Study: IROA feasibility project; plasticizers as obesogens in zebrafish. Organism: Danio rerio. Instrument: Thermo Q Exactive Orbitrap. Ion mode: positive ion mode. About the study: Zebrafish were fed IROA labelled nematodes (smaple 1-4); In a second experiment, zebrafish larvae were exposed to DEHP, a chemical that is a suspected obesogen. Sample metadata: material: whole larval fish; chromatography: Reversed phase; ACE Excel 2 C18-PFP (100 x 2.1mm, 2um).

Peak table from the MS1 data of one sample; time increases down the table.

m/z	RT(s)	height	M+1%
353.155	508	6.0e4	20
341.157	508	4.0e4	-
171.089	508	5.4e4	22
70.514	508	4.2e4	-
109.101	508	7.6e4	-
96.526	508	5.3e4	-
169.076	508	3.9e4	-
169.086	509	1.5e5	-
357.235	509	3.7e4	42
387.198	509	3.8e4	-
340.030	510	4.1e4	-
229.141	510	7.7e4	-
148.039	510	5.3e4	-
121.019	510	4.7e4	-
471.256	510	3.5e4	-
243.122	510	3.5e4	-
385.218	510	1.3e5	28
459.255	510	1.1e5	23
254.044	510	8.5e4	-
129.509	510	7.5e4	-
114.019	510	5.6e4	-
104.523	510	4.2e4	-
297.093	510	4.0e4	-
175.515	510	3.6e4	-
138.514	511	2.9e5	-
305.030	511	2.1e5	12
505.132	511	2.0e5	26
153.018	511	1.9e5	-
126.505	511	1.9e5	-
405.081	511	1.5e5	16
228.990	511	1.5e5	-
135.042	511	1.2e5	-
117.500	511	1.2e5	-
489.170	511	1.2e5	23
141.532	511	1.1e5	-
207.158	511	1.1e5	-
170.034	511	1.0e5	-
140.010	511	9.9e4	-
143.106	511	7.6e4	-
136.531	511	7.4e4	-
